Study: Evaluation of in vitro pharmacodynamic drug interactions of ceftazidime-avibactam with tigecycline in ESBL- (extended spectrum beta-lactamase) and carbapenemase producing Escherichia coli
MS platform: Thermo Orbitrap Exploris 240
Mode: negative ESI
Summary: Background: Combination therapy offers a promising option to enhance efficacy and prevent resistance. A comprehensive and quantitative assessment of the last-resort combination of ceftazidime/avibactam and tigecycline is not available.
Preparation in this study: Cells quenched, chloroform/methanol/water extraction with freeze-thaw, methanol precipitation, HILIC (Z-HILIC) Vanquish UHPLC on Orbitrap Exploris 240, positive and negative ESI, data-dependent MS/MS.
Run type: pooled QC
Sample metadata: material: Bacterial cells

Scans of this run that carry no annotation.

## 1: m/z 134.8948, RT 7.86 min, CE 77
44.053|2%
73.027|3%
92.026|11%
99.926|14%
134.895|100%

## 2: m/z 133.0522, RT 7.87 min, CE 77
53.726|3%
65.259|3%
97.214|3%
133.052|100%

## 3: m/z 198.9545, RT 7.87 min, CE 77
79.965|7%
84.873|7%
180.944|23%
198.955|100%

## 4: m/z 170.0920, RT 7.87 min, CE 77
72.009|36%
105.241|12%
153.066|100%
155.243|12%
170.092|50%

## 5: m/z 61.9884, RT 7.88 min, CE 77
45.994|7%
61.988|100%

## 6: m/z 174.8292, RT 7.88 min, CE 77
42.098|16%
49.006|18%
55.828|18%
81.135|19%
97.092|15%
174.828|100%

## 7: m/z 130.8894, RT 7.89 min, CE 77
69.035|1%
77.021|1%
87.045|10%
113.025|1%
130.890|100%

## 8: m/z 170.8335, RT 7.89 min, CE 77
42.630|5%
50.132|5%
56.007|6%
58.492|5%
62.255|5%
65.622|5%
80.303|5%
88.692|5%
128.902|7%
170.834|100%

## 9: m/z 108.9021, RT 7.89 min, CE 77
44.630|37%
46.828|32%
49.806|33%
50.304|38%
104.240|35%
108.902|100%

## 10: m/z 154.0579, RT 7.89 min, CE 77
41.999|6%
48.000|100%
69.057|6%

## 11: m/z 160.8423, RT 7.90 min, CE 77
45.132|2%
59.586|2%
105.706|2%
113.305|2%
160.842|100%

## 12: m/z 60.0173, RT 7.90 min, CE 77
60.017|100%

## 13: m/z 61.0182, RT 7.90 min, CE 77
61.018|100%

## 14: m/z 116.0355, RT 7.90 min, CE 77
41.999|100%
72.046|82%
73.030|19%
74.025|32%
98.025|80%
99.009|17%
116.036|39%

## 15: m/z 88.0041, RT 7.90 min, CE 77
46.920|100%
62.717|84%

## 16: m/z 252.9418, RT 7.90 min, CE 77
96.099|44%
198.955|79%
209.155|100%

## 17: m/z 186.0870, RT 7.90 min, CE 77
59.726|44%
77.354|40%
81.216|33%
82.175|38%
125.071|87%
169.060|100%
186.088|83%

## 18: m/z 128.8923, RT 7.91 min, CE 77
42.961|1%
85.029|2%
128.892|100%

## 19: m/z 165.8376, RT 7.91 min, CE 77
44.070|3%
65.015|3%
165.838|100%

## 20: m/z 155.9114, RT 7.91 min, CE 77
45.994|4%
46.991|1%
61.988|100%
78.921|1%
82.918|1%
109.919|1%
155.911|33%

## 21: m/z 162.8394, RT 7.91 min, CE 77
45.153|80%
57.801|86%
72.008|84%
90.409|84%
105.667|85%
145.034|86%
158.080|100%

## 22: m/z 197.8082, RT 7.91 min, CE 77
50.946|7%
160.842|39%
162.840|100%
197.809|37%

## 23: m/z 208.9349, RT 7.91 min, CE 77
61.481|97%
71.942|86%
86.149|100%
96.737|95%
99.363|94%

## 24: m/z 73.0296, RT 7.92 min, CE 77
71.691|3%
73.030|100%

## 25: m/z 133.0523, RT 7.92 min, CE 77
44.023|3%
133.052|100%

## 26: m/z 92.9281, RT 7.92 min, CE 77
43.629|5%
47.384|5%
47.750|5%
51.589|6%
56.644|5%
86.317|4%
92.928|100%

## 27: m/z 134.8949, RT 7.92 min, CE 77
92.026|9%
99.926|11%
134.895|100%

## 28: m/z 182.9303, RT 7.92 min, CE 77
45.994|3%
61.988|100%
105.885|3%
182.930|22%

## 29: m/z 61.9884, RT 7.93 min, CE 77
45.994|7%
61.988|100%

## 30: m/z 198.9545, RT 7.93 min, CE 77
113.136|7%
170.013|7%
180.945|21%
198.955|100%

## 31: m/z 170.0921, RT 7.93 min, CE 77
72.009|41%
109.076|13%
134.865|28%
153.066|100%
170.092|66%

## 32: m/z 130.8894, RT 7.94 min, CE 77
87.045|5%
130.890|100%

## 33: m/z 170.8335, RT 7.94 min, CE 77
41.591|3%
49.399|3%
64.688|3%
128.901|6%
170.834|100%

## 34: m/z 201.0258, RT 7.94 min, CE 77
59.014|100%
94.986|3%
157.036|6%
183.104|3%
201.027|3%

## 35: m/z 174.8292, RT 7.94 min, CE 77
58.379|11%
84.434|8%
95.404|10%
110.811|10%
137.612|9%
162.371|9%
174.828|100%

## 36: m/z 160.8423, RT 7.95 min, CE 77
44.149|2%
53.806|2%
58.189|2%
59.819|2%
61.988|4%
83.673|2%
140.329|2%
160.842|100%

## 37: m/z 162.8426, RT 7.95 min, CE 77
40.272|2%
40.897|2%
65.563|2%
65.828|2%
112.128|2%
158.359|2%
162.840|100%

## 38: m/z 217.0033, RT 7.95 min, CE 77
59.014|100%
97.089|6%
174.993|27%
192.159|4%

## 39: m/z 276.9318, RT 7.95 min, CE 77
56.736|17%
69.633|17%
69.746|17%
104.533|18%
133.793|17%
217.976|19%
258.922|100%
276.932|80%

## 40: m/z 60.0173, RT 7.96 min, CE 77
59.014|1%
60.017|100%

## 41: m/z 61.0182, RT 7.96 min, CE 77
48.936|1%
61.018|100%

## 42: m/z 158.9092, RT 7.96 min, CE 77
54.079|4%
59.088|5%
61.988|100%
97.066|9%
99.927|6%
114.921|4%
115.077|5%
116.929|7%
158.909|48%

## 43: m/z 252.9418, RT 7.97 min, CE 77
69.046|52%
89.031|47%
106.088|42%
181.064|40%
198.955|100%
230.288|49%

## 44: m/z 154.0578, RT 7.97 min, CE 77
48.000|100%
49.206|6%
63.256|6%
70.066|5%
95.710|7%
123.571|6%

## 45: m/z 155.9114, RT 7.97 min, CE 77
45.994|3%
61.988|100%
155.911|50%

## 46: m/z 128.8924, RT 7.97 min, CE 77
128.892|100%
129.030|1%
129.040|2%

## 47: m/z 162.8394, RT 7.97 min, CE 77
51.388|2%
126.210|1%
135.836|2%
141.519|1%
160.463|1%
162.840|100%

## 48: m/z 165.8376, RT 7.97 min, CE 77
43.484|2%
45.040|2%
130.499|2%
165.838|100%

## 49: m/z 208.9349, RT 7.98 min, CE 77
50.111|18%
51.580|21%
51.836|20%
54.600|18%
61.034|22%
61.989|100%
81.848|20%
96.672|20%
125.847|24%
198.276|19%

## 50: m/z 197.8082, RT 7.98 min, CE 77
121.245|3%
160.843|42%
162.839|100%
194.557|3%
197.808|46%

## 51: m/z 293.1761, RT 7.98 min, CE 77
71.014|8%
144.062|6%
176.159|6%
192.116|10%
202.844|6%
220.146|52%
221.155|100%
236.106|59%

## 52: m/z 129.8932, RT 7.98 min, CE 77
43.996|4%
88.986|5%
129.893|100%

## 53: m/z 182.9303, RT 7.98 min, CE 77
45.994|3%
61.988|100%
182.930|30%

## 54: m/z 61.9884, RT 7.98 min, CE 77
45.994|9%
61.988|100%

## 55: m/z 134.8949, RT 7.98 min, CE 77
92.026|5%
99.926|14%
134.895|100%

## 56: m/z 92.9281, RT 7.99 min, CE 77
73.617|5%
83.407|4%
92.928|100%

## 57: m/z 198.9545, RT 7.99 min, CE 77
55.951|23%
61.989|49%
163.841|44%
198.955|100%

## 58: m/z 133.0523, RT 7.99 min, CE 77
75.629|4%
133.052|100%

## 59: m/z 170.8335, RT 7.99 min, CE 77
61.001|1%
170.834|100%

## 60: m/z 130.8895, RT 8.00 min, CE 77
61.988|1%
77.944|1%
87.045|6%
130.889|100%
